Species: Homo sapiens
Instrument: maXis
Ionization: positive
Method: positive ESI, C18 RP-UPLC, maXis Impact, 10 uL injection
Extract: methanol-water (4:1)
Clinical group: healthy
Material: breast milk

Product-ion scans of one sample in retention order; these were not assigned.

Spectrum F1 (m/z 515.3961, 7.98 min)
strong (>30%): 223.047 231.144 313.208 331.215 350.259 387.241 405.254
medium (5-30%): 149.015 167.024 295.194

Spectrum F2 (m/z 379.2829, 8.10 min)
strong (>30%): 379.284
medium (5-30%): 140.984 153.020 158.995 185.028 189.001 201.023 267.084 336.176 337.202

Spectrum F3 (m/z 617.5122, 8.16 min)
strong (>30%): 335.169 337.169 617.513
medium (5-30%): 189.004 313.274 334.171 336.168 339.168 352.190 353.183

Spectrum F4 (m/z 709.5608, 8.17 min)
strong (>30%): 353.268 379.283 380.285
medium (5-30%): 337.166 354.271
weak (<5%): 189.003 203.032 381.291 427.332 427.826

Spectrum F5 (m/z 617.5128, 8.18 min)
strong (>30%): 335.169 337.167 617.513
medium (5-30%): 174.989 189.007 203.021 334.172 339.164 352.180 353.177

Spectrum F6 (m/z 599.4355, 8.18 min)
strong (>30%): 337.206
medium (5-30%): 319.197 320.199 338.208 355.217 356.222
weak (<5%): 239.142 321.229 339.214 360.228

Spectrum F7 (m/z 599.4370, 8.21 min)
strong (>30%): 337.206
medium (5-30%): 319.194 338.207 355.217
weak (<5%): 140.069 320.202 337.416 339.198 356.216 360.224

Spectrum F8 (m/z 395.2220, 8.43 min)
strong (>30%): 157.017 170.994 173.012 174.990 177.007 189.006
medium (5-30%): 131.001 184.986 191.001 195.067

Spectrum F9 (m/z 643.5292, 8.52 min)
strong (>30%): 643.526
medium (5-30%): 184.073 339.291 641.431 641.934
weak (<5%): 96.092 155.015 199.054 206.046 363.177

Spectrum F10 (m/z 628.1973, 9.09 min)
strong (>30%): 223.065 285.015 299.065 355.071 357.069
medium (5-30%): 225.047 286.030 356.072 359.032 371.100

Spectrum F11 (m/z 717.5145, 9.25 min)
strong (>30%): 575.503 576.508
medium (5-30%): 184.076 337.275 389.258 447.297 505.341 563.385 577.515 679.468

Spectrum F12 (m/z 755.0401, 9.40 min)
strong (>30%): 184.074 233.173 389.253 617.512
medium (5-30%): 175.134 331.212 371.250 447.296 737.504 738.508

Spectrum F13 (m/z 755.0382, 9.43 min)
strong (>30%): 184.073 447.297 563.379
medium (5-30%): 99.082 175.133 313.211 389.248 505.327 617.508 621.432

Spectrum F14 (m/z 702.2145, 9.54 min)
strong (>30%): 184.074 223.065 299.063 355.072 359.031
medium (5-30%): 281.054 285.011 356.074 357.067 429.086

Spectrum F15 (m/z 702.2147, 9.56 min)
strong (>30%): 184.075 223.064 285.009 299.065 355.072 356.077 359.029
medium (5-30%): 167.055 281.049 300.059

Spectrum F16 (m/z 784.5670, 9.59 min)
strong (>30%): 184.075
medium (5-30%): 603.533
weak (<5%): 117.091 175.139 233.171 395.355 448.305 505.330 621.426 622.422

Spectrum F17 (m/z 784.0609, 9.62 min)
strong (>30%): 184.074
medium (5-30%): 233.175 505.341 506.345 563.378 621.420 679.461
weak (<5%): 331.207 389.254 447.296

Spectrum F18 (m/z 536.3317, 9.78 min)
strong (>30%): 253.046 282.279 309.107 365.168
medium (5-30%): 283.284 307.110 310.110 363.171 366.169 422.242

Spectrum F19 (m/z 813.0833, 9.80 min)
strong (>30%): 175.132 184.075
medium (5-30%): 233.179 389.252 447.293 505.334 564.386 621.414 679.450 737.499

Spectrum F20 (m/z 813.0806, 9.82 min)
strong (>30%): 184.075
medium (5-30%): 117.093 233.178 291.219 447.298 505.338 563.375 564.383 737.508 795.551

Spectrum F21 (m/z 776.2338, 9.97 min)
strong (>30%): 299.063 355.071 356.071 359.029
medium (5-30%): 167.057 223.065 225.044 285.011 371.100 429.086

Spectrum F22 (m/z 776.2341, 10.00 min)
strong (>30%): 299.064 355.072 356.074 359.029
medium (5-30%): 167.059 223.065 225.045 371.104 373.082 429.091

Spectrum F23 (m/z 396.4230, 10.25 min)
strong (>30%): 396.421
medium (5-30%): 130.955 172.172 200.200 256.257 323.258 394.357
weak (<5%): 102.088 107.085 115.963

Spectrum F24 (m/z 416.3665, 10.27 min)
strong (>30%): 151.076
medium (5-30%): 150.069 152.082 176.082 177.090 191.109 192.111 416.363
weak (<5%): 136.078 175.095

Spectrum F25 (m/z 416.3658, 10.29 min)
strong (>30%): 151.076
medium (5-30%): 107.046 123.079 124.091 135.082 150.070 152.081 177.091 191.107 416.365
